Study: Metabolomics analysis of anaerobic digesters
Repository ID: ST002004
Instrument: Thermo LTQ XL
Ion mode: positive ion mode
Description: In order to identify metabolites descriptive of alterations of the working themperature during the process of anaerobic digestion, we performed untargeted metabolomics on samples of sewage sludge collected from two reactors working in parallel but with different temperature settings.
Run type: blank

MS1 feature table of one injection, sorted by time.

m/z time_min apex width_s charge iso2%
372.346 2.02 1.1e4 11 - -
268.098 2.04 1.2e4 18 - -
82.052 2.04 7.1e3 9 - -
256.175 2.05 9.2e3 35 - -
124.087 2.09 8.8e3 10 - -
100.112 2.09 5.9e3 16 - -
239.148 2.15 1.5e4 50 - -
82.052 2.15 5.1e3 8 - -
118.086 2.17 8.3e3 12 - -
64.015 2.18 3.5e5 8 - -
112.050 2.18 4.9e3 5 - -
252.019 2.20 5.1e3 148 - -
326.066 2.23 8.7e3 31 - -
88.075 2.26 3.5e5 8 1 -
59.060 2.26 3.5e5 8 - -
104.992 2.26 1.2e4 11 - -
105.042 2.26 8.6e3 10 - -
81.044 2.26 7.6e3 28 - -
210.079 2.26 5.6e3 14 - -
95.023 2.26 5.4e3 20 - -
325.072 2.28 1.5e4 13 - -
152.959 2.28 9.6e3 10 - -
286.125 2.28 5.1e3 22 - -
288.117 2.29 9.5e3 7 - -
228.195 2.32 9.1e3 14 - -
164.110 2.34 1.8e5 47 - -
268.097 2.34 1.4e4 19 - -
277.104 2.34 5.4e3 35 - -
59.060 2.35 3.1e5 7 - -
408.368 2.35 7.0e3 18 - -
60.044 2.42 3.5e5 3 - -
59.060 2.43 3.0e5 5 - -
166.106 2.45 6.5e3 24 - -
364.090 2.45 6.2e3 31 - -
60.045 2.45 6.2e3 8 - -
482.404 2.48 1.4e4 40 - -
479.276 2.48 6.0e3 32 - -
60.044 2.50 3.5e5 13 - -
59.060 2.50 3.2e5 7 - -
105.042 2.50 1.1e4 10 - -
83.060 2.51 2.2e4 40 - -
65.019 2.51 5.6e3 16 - -
326.068 2.53 9.6e3 22 - -
244.190 2.56 7.6e3 28 - -
88.075 2.57 3.5e5 7 - -
118.086 2.57 8.8e3 12 - -
356.352 2.57 6.1e3 18 - -
59.060 2.59 3.3e5 13 - -
95.024 2.62 5.0e3 28 - -
325.072 2.64 1.4e4 26 - -
496.419 2.64 8.1e3 68 - -
713.067 2.64 5.1e3 30 - -
80.993 2.65 8.8e3 18 - -
380.336 2.65 7.5e3 23 - -
289.112 2.65 7.2e3 40 - -
59.060 2.67 3.2e5 4 - -
105.042 2.67 1.1e4 65 - -
81.044 2.67 8.6e3 16 - -
452.394 2.67 6.5e3 20 - -
56.049 2.67 5.4e3 34 - -
590.425 2.67 4.9e3 8 - -
194.854 2.68 8.5e3 87 - -
286.108 2.70 1.4e4 49 - -
286.121 2.70 1.1e4 8 - -
268.098 2.70 1.0e4 13 - -
300.201 2.70 8.1e3 16 - -
60.044 2.73 3.1e5 5 - -
326.066 2.73 1.1e4 8 - -
286.099 2.75 4.9e3 9 - -
59.060 2.76 3.4e5 8 - -
287.116 2.76 8.8e4 82 - -
96.922 2.76 8.1e3 12 - -
144.981 2.78 2.4e4 278 - -
140.001 2.78 5.1e3 36 - -
423.995 2.83 5.8e3 10 - -
60.044 2.84 3.5e5 4 - -
168.068 2.84 5.3e3 86 - -
286.122 2.86 8.9e3 8 - -
553.207 2.86 5.6e3 29 - -
104.992 2.89 1.3e4 19 - -
165.113 2.91 8.9e3 8 - -
326.066 2.91 8.7e3 15 - -
60.063 2.91 5.1e3 22 - -
81.044 2.92 5.9e3 9 - -
114.091 2.94 1.5e4 17 - -
512.414 2.94 7.7e3 15 - -
435.250 2.97 8.8e3 20 - -
59.060 2.98 3.2e5 12 - -
364.091 3.00 6.5e3 50 - -
364.342 3.00 5.8e3 14 - -
60.044 3.02 3.5e5 12 - -
325.072 3.03 1.3e4 34 - -
286.126 3.03 5.0e3 10 - -
193.143 3.08 8.2e3 21 - -
124.087 3.08 5.7e3 9 - -
164.109 3.09 1.4e5 8 - -
326.067 3.09 1.1e4 20 - -
114.892 3.09 7.1e3 46 - -
111.066 3.11 4.9e4 21 - -
286.107 3.11 1.0e4 8 - -
123.092 3.14 1.2e4 18 - -
82.052 3.14 6.6e3 12 - -
715.064 3.14 6.1e3 29 - -
79.029 3.14 5.9e3 7 - -
166.974 3.16 1.4e4 5 - -
152.958 3.16 1.2e4 8 - -
96.921 3.16 1.2e4 10 - -
112.050 3.17 9.9e3 40 - -
397.294 3.17 9.8e3 57 - -
165.113 3.17 7.6e3 14 - -
100.112 3.17 6.2e3 38 - -
713.066 3.19 5.8e3 29 - -
105.042 3.20 8.0e3 11 - -
131.081 3.22 6.3e3 6 - -
609.175 3.24 5.6e3 102 - -
438.378 3.27 2.0e4 41 1 -
95.060 3.27 5.3e3 40 - -
164.110 3.28 1.4e5 15 - -
286.107 3.28 1.5e4 16 - -
286.122 3.28 1.1e4 23 - -
268.096 3.28 1.1e4 30 - -
242.284 3.28 9.0e3 16 - -
112.050 3.33 6.3e3 37 - -
59.060 3.35 3.1e5 6 - -
81.044 3.35 8.1e3 28 - -
114.091 3.36 1.7e4 35 - -
326.068 3.36 9.4e3 12 - -
397.294 3.38 7.1e3 16 - -
79.029 3.38 5.9e3 11 - -
59.060 3.39 2.7e5 7 - -
95.023 3.41 6.0e3 46 - -
164.110 3.46 1.3e5 12 - -
60.044 3.47 3.4e5 3 - -
325.072 3.47 9.5e3 9 - -
158.153 3.50 5.1e3 8 - -
711.069 3.52 6.3e3 96 - -
112.895 3.54 1.3e4 26 - -
251.185 3.54 5.0e3 23 - -
570.456 3.54 4.9e3 43 - -
325.072 3.58 1.1e4 12 - -
286.108 3.58 1.0e4 7 - -
80.993 3.58 6.6e3 8 - -
268.098 3.60 8.9e3 9 - -
193.143 3.60 6.1e3 11 - -
210.079 3.61 6.1e3 80 - -
60.044 3.63 3.5e5 5 - -
59.060 3.63 2.7e5 10 - -
199.180 3.65 1.3e4 8 - -
163.132 3.65 5.7e3 15 - -
326.068 3.66 9.1e3 20 - -
60.044 3.68 3.1e5 5 - -
113.045 3.68 6.3e3 24 - -
168.068 3.71 6.9e3 66 - -
123.940 3.71 5.8e3 6 - -
112.895 3.73 1.3e4 22 - -
100.112 3.73 6.7e3 11 - -
118.086 3.76 1.3e4 34 - -
269.100 3.77 5.3e3 14 - -
288.117 3.81 8.6e3 21 - -
165.113 3.81 6.2e3 18 - -
113.045 3.82 6.9e3 27 - -
59.060 3.85 2.9e5 11 1 -
129.076 3.85 5.3e3 47 - -
325.072 3.88 1.0e4 17 - -
60.045 3.88 9.8e3 8 - -
553.207 3.88 4.9e3 46 - -
114.091 3.90 1.2e4 12 - -
81.044 3.90 5.2e3 14 - -
89.079 3.92 8.4e3 19 - -
424.362 3.92 7.3e3 120 - -
79.991 3.92 5.0e3 14 - -
424.364 3.93 5.3e3 6 - -
111.066 3.95 6.2e4 40 - -
289.112 3.96 5.6e3 52 - -
479.275 3.96 5.2e3 17 - -
286.098 3.98 5.1e3 9 - -
60.044 3.99 3.6e5 7 - -
59.060 3.99 2.7e5 5 1 -
152.959 3.99 1.7e4 7 - -
168.933 3.99 1.1e4 8 - -
96.921 4.04 7.8e3 13 - -
104.992 4.06 7.7e3 12 - -
172.133 4.06 7.4e3 27 - -
105.042 4.07 1.7e4 14 - -
166.974 4.07 1.6e4 10 - -
198.922 4.07 1.2e4 11 - -
96.921 4.07 8.6e3 11 - -
165.113 4.07 6.4e3 17 - -
368.028 4.09 1.1e4 31 - -
195.122 4.10 1.8e4 6 - -
268.097 4.10 1.8e4 7 - -
131.081 4.10 1.1e4 22 - -
80.993 4.10 9.2e3 33 - -
122.096 4.10 8.9e3 9 - -
189.052 4.10 6.5e3 14 - -
590.424 4.10 5.9e3 14 - -
95.060 4.10 4.9e3 32 - -
328.320 4.14 9.5e3 14 - -
64.015 4.17 3.4e5 5 - -
286.106 4.17 1.2e4 31 - -
325.072 4.17 1.0e4 23 - -
354.284 4.17 5.8e3 13 - -
59.060 4.18 3.1e5 7 - -
377.326 4.18 6.8e3 70 - -
138.077 4.18 5.1e3 21 - -
118.086 4.20 1.1e4 21 - -
81.987 4.21 3.8e4 75 - -
105.042 4.21 1.1e4 4 - -
111.066 4.23 5.0e4 32 - -
571.219 4.23 6.1e3 31 - -
114.091 4.25 1.9e4 49 - -
81.044 4.25 9.8e3 28 - -
100.112 4.25 5.0e3 13 - -
60.044 4.28 3.3e5 5 - -
165.113 4.28 6.7e3 7 - -
59.060 4.31 2.2e5 5 - -
112.050 4.31 8.4e3 15 - -
129.076 4.32 5.3e3 26 - -
287.116 4.34 8.6e4 24 - -
112.050 4.36 7.7e3 40 - -
164.110 4.37 1.2e5 16 1 -
212.820 4.37 5.7e3 56 - -
286.125 4.37 5.2e3 11 - -
553.207 4.39 5.6e3 14 - -
715.063 4.39 5.3e3 37 - -
79.029 4.39 5.3e3 27 - -
88.075 4.40 3.4e5 6 1 -
286.098 4.40 5.0e3 21 - -
96.922 4.44 5.9e3 13 - -
540.446 4.44 5.6e3 14 - -
244.190 4.45 3.3e4 12 1 -
226.180 4.45 1.0e4 8 - -
459.352 4.45 7.0e3 10 - -
95.060 4.45 6.5e3 22 - -
206.024 4.45 6.5e3 8 - -
60.045 4.47 6.0e3 16 - -
199.188 4.48 7.3e3 57 - -
105.042 4.51 1.6e4 35 - -
171.149 4.53 8.7e4 215 - -
325.072 4.53 1.4e4 44 - -
394.352 4.53 1.2e4 50 - -
252.019 4.53 5.7e3 20 - -
59.060 4.55 3.3e5 21 - -
82.052 4.56 7.3e3 40 - -
100.112 4.56 7.2e3 22 - -
129.076 4.56 6.4e3 42 - -
553.207 4.56 6.2e3 5 - -
286.128 4.56 5.2e3 29 - -
288.117 4.58 8.5e3 33 - -
81.044 4.59 7.4e3 20 - -
165.113 4.62 8.8e3 21 - -
713.067 4.67 8.3e3 36 - -
289.112 4.67 5.8e3 41 - -
124.087 4.69 8.2e3 13 - -
113.045 4.69 7.1e3 19 - -
286.119 4.70 1.3e4 8 - -
326.068 4.70 1.1e4 26 - -
286.107 4.70 1.1e4 25 - -
326.065 4.73 7.1e3 8 - -
131.081 4.73 7.1e3 6 - -
100.112 4.73 6.7e3 30 - -
89.079 4.75 9.0e3 15 - -
79.029 4.75 5.2e3 13 - -
123.092 4.77 1.1e4 18 - -
468.388 4.77 8.1e3 46 - -
158.153 4.77 4.9e3 10 - -
105.042 4.78 1.6e4 36 - -
286.123 4.81 8.7e3 15 - -
60.043 4.81 5.9e3 10 - -
210.993 4.81 5.7e3 72 - -
112.895 4.84 1.4e4 21 - -
81.044 4.84 6.0e3 13 - -
452.396 4.84 5.6e3 12 - -
67.029 4.84 4.9e3 31 - -
96.921 4.86 9.3e3 21 - -
479.275 4.86 7.7e3 8 - -
483.407 4.86 5.7e3 34 - -
114.091 4.88 1.5e4 21 - -
356.352 4.89 7.8e3 21 - -
136.939 4.89 5.3e3 24 - -
526.429 4.91 1.0e4 28 - -
288.117 4.91 8.4e3 23 - -
408.368 4.91 7.1e3 30 - -
164.110 4.92 1.7e5 35 - -
325.072 4.92 1.5e4 8 - -
166.097 4.94 6.7e3 17 - -
60.044 4.95 3.5e5 3 - -
88.075 4.95 3.4e5 4 - -
59.060 4.95 2.8e5 4 - -
439.382 4.95 4.9e3 33 - -
286.107 4.97 1.3e4 13 - -
143.081 4.97 1.1e4 69 - -
715.064 4.97 5.9e3 8 - -
112.050 5.00 6.4e3 40 - -
105.042 5.02 1.3e4 17 - -
172.152 5.02 8.4e3 8 - -
56.049 5.03 6.3e3 16 - -
81.044 5.05 7.0e3 14 - -
526.430 5.08 1.1e4 35 - -
59.060 5.09 3.5e5 10 - -
88.075 5.09 3.4e5 3 1 -
164.110 5.11 2.1e5 11 - -
88.075 5.13 3.0e5 6 1 -
59.060 5.13 2.9e5 3 - -
325.072 5.16 1.5e4 9 - -
131.081 5.16 6.6e3 18 - -
168.068 5.16 5.2e3 36 - -
59.060 5.17 3.5e5 3 - -
286.107 5.17 2.0e4 39 - -
60.045 5.17 7.6e3 9 - -
111.066 5.20 1.6e4 8 - -
165.113 5.22 1.3e4 14 - -
354.283 5.22 5.0e3 8 - -
527.433 5.22 4.9e3 10 - -
101.071 5.24 6.4e4 74 - -
286.107 5.24 1.6e4 25 - -
206.024 5.24 6.6e3 48 - -
95.060 5.24 5.2e3 23 - -
268.103 5.25 1.5e4 55 - -
104.992 5.27 1.6e4 13 - -
512.414 5.27 8.4e3 40 - -
285.973 5.27 5.2e3 34 - -
95.024 5.28 6.4e3 37 - -
556.440 5.28 5.3e3 16 - -
227.127 5.30 7.4e3 12 - -
88.075 5.36 3.5e5 12 - -
164.110 5.36 3.4e5 8 1 -
288.117 5.36 1.6e4 4 - -
414.321 5.38 4.2e4 333 1 -
373.350 5.38 6.7e3 4 - -
113.046 5.38 6.6e3 6 - -
286.125 5.39 8.0e3 16 - -
88.075 5.41 3.2e5 3 - -
228.195 5.42 1.0e4 17 - -
81.044 5.42 6.6e3 25 - -
239.105 5.42 6.3e3 22 - -
82.052 5.42 6.2e3 17 - -
118.086 5.44 2.3e4 26 - -
114.893 5.44 7.5e3 9 - -
570.456 5.45 8.6e3 27 - -
375.250 5.45 7.6e3 44 - -
95.024 5.45 7.3e3 15 - -
502.372 5.47 2.4e4 156 - -
61.047 5.47 6.6e3 32 - -
112.050 5.47 5.7e3 32 - -
540.445 5.47 5.4e3 12 - -
284.221 5.48 1.1e4 12 - -
553.206 5.48 1.1e4 5 - -
286.098 5.50 5.7e3 30 - -
88.075 5.51 3.3e5 14 - -
104.992 5.51 2.6e4 18 - -
96.921 5.51 2.1e4 17 - -
120.966 5.51 1.4e4 15 - -
523.301 5.51 6.5e3 20 - -
170.128 5.51 5.0e3 11 - -
325.072 5.53 2.0e4 23 - -
286.122 5.53 1.5e4 14 - -
289.112 5.53 1.0e4 35 - -
423.994 5.53 6.2e3 32 - -
124.087 5.54 1.1e4 10 - -
288.119 5.54 1.1e4 9 - -
163.132 5.56 5.3e3 12 - -
105.042 5.58 2.1e4 11 - -
378.321 5.58 1.0e4 26 - -
227.127 5.58 6.0e3 21 - -
370.295 5.59 4.3e4 295 1 -
89.079 5.59 8.1e3 34 - -
129.077 5.59 6.0e3 7 - -
286.101 5.61 8.4e3 23 - -
89.034 5.61 5.9e3 51 - -
239.148 5.61 5.0e3 11 - -
288.109 5.62 9.9e4 49 - -
286.124 5.62 6.3e3 11 - -
189.052 5.62 5.9e3 29 - -
287.116 5.65 1.7e5 77 - -
82.052 5.65 5.0e3 12 - -
88.075 5.67 3.1e5 7 - -
268.096 5.67 2.5e4 6 1 -
364.091 5.67 1.1e4 25 - -
210.079 5.67 9.3e3 69 - -
100.112 5.67 7.5e3 20 - -
114.091 5.70 1.6e4 19 - -
268.103 5.71 2.2e4 44 - -
288.117 5.71 1.7e4 13 - -
146.980 5.71 1.2e4 47 - -
199.188 5.71 7.9e3 33 - -
166.097 5.71 7.0e3 59 - -
125.070 5.71 6.1e3 12 - -
329.324 5.71 6.1e3 7 - -
554.209 5.71 5.3e3 8 - -
171.149 5.73 6.7e4 19 - -
286.122 5.73 1.7e4 20 - -
286.127 5.73 8.7e3 51 - -
81.987 5.75 6.0e4 60 - -
182.948 5.75 2.2e4 6 - -
391.224 5.75 1.1e4 15 - -
286.097 5.75 7.0e3 12 - -
371.334 5.76 5.2e3 6 - -
286.108 5.78 3.7e4 10 - -
286.099 5.78 9.1e3 18 - -
